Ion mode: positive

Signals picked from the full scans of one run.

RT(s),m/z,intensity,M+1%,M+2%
140,113.961,5.2e1,-,-
140,111.015,1.4e1,-,-
141,141.954,4.9e1,-,-
141,114.968,1.3e1,-,-
141,112.957,1.4e1,-,-
142,128.951,3.8e1,-,-
143,111.018,1.7e1,-,-
144,217.148,5.0e1,-,-
145,158.955,7.8e1,-,-
145,157.997,1.7e1,-,-
145,535.106,1.4e1,-,-
146,336.041,3.5e1,-,-
146,305.109,4.4e1,-,-
147,295.073,6.2e1,-,-
147,174.998,4.8e1,-,-
147,375.173,1.1e1,-,-
147,191.998,2.4e1,-,-
149,215.129,1.9e1,-,-
149,117.931,1.2e1,-,-
150,116.067,2.3e1,-,-
151,186.953,2.8e1,-,-
151,286.170,2.5e1,-,-
151,111.016,2.0e1,-,-
153,103.052,2.3e1,-,-
154,452.158,2.8e1,-,-
154,107.047,1.3e1,-,-
155,745.345,1.7e1,47,-
155,100.077,1.8e1,-,-
156,434.149,6.2e1,-,-
156,141.953,3.6e1,-,-
156,195.113,1.9e1,-,-
157,128.948,4.2e1,-,-
157,145.923,1.4e1,-,-
158,221.073,2.3e1,-,-
158,384.100,5.8e1,-,-
158,186.952,1.9e1,-,-
158,112.956,1.5e1,-,-
159,137.021,1.9e1,-,-
159,157.132,1.3e1,-,-
160,369.986,5.5e1,-,-
160,217.098,3.6e1,-,-
161,281.140,7.4e1,-,-
161,145.930,1.5e1,-,-
162,186.950,2.5e1,-,-
162,141.951,3.2e1,-,-
163,202.101,4.0e1,-,-
163,111.017,1.6e1,-,-
163,422.153,1.6e1,-,-
164,404.140,3.7e1,-,-
164,201.121,1.5e1,-,-
165,279.124,3.5e1,-,-
167,243.130,2.3e1,-,-
167,405.150,1.4e1,-,-
169,115.961,1.2e1,-,-
169,111.977,1.3e1,-,-
169,100.505,1.2e1,-,-
171,186.953,3.1e1,-,-
171,233.142,7.5e1,-,-
171,130.963,5.7e1,-,-
172,189.116,2.4e1,-,-
172,115.964,1.5e1,-,-
173,114.968,1.4e1,-,-
175,360.202,2.6e1,-,-
175,145.928,1.5e1,-,-
176,350.057,4.9e1,-,-
177,135.096,5.7e1,-,-
177,243.128,3.8e1,-,-
177,186.951,2.6e1,-,-
182,141.958,3.7e1,-,-
182,111.016,2.4e1,-,-
183,298.092,6.3e1,-,-
184,141.953,4.5e1,-,-
185,231.161,7.1e1,-,-
185,114.970,1.9e1,-,-
186,229.149,5.7e1,-,-
186,186.951,2.7e1,-,-
186,157.996,1.8e1,-,-
186,235.139,5.8e1,-,-
188,235.019,5.9e1,-,-
188,189.015,4.8e1,-,-
188,206.018,3.8e1,-,-
188,158.083,2.8e1,-,-
188,230.023,1.3e1,-,-
189,229.152,6.3e1,-,-
191,112.957,1.2e1,-,-
192,130.060,1.4e1,-,-
192,206.098,4.0e1,-,-
192,263.134,2.1e1,-,-
192,321.145,1.8e1,-,-
193,111.018,1.8e1,-,-
194,483.029,6.7e1,41,-
194,207.058,4.1e1,-,-
194,112.953,1.6e1,-,-
195,302.115,4.2e1,-,-
195,267.129,2.6e1,-,-
195,186.949,2.5e1,-,-
195,115.072,1.2e1,-,-
197,743.168,1.7e1,-,-
197,727.197,1.5e1,-,-
198,128.948,4.7e1,-,-
198,141.954,3.8e1,-,-
198,114.966,1.3e1,-,-
198,338.073,5.9e1,-,-
200,171.062,3.5e1,-,-
200,111.983,1.6e1,-,-
200,115.961,1.3e1,-,-
201,186.950,3.0e1,-,-
201,111.014,2.2e1,-,-
201,389.206,1.3e1,-,-
202,171.992,1.3e1,-,-
203,464.166,6.3e1,-,-
203,114.086,1.8e1,-,-
204,141.951,2.8e1,-,-
205,113.963,5.1e1,-,-
206,111.017,2.7e1,-,-
206,303.132,2.1e1,-,-
208,141.955,4.4e1,-,-
208,787.200,1.9e1,-,-
208,112.955,1.3e1,-,-
209,114.968,1.3e1,-,-
209,197.073,1.5e1,-,-
210,112.015,1.4e1,-,-
211,611.139,5.8e1,-,-
212,130.963,5.1e1,-,-
212,186.953,2.5e1,-,-
214,128.948,4.5e1,-,-
214,117.085,2.7e1,-,-
215,436.160,6.8e1,-,-
216,130.965,4.5e1,-,-
216,634.043,4.7e1,-,-
216,680.032,3.1e1,-,-
217,579.108,6.5e1,-,-
217,607.588,5.9e1,-,-
217,338.539,2.2e1,-,-
218,130.961,4.7e1,-,-
218,440.167,1.8e1,-,-
219,436.166,7.3e1,-,-
219,437.148,1.7e1,-,-
219,114.968,1.3e1,-,-
220,727.195,3.0e1,-,-
220,186.956,2.7e1,-,-
220,113.961,5.3e1,-,-
220,444.197,2.2e1,-,-
221,159.959,1.2e1,-,-
221,114.972,1.2e1,-,-
221,173.126,1.7e1,-,-
223,263.126,1.8e1,-,-
223,437.189,3.0e1,-,-
224,743.180,3.4e1,-,-
224,130.964,5.1e1,-,-
224,111.982,1.4e1,-,-
225,128.950,5.2e1,-,-
226,115.959,1.5e1,-,-
226,114.967,1.4e1,-,-
227,406.152,4.3e1,-,-
227,157.998,1.3e1,-,-
227,112.014,1.2e1,-,-
228,1214.173,7.0e1,96,-
228,583.408,2.8e1,-,-
228,608.091,7.1e1,40,-
228,597.129,5.9e1,-,-
228,681.045,5.6e1,-,-
228,680.045,5.3e1,-,-
228,1184.238,2.3e1,-,-
228,1213.194,1.8e1,-,-
228,1796.321,1.3e1,-,-
229,1183.254,3.5e1,-,-
229,318.026,2.2e1,-,-
229,111.013,1.9e1,-,-
229,604.119,2.6e1,-,-
230,676.066,1.4e1,-,-
230,145.929,1.4e1,-,-
231,635.055,5.9e1,-,-
231,409.174,3.7e1,-,-
232,634.036,7.1e1,-,-
232,564.124,4.5e1,-,-
232,1163.270,3.1e1,-,-
233,310.033,1.7e1,-,-
235,896.132,1.5e1,-,-
235,169.045,1.5e1,-,-
235,1276.213,3.5e1,-,-
235,662.043,1.6e1,-,-
236,667.074,4.6e1,-,-
236,627.137,4.5e1,-,-
236,649.101,2.3e1,43,-
236,1243.268,2.1e1,-,-
237,787.170,2.4e1,-,-
238,757.197,5.6e1,-,-
238,640.259,2.4e1,-,-
239,113.960,5.3e1,-,-
239,552.277,4.1e1,-,-
239,175.144,5.2e1,-,-
239,176.149,1.2e1,-,-
240,112.013,1.9e1,-,-
240,597.137,2.1e1,-,-
241,145.929,1.5e1,-,-
242,357.105,2.4e1,-,-
242,158.004,1.7e1,-,-
243,652.790,5.3e1,38,-
243,1185.206,2.0e1,-,-
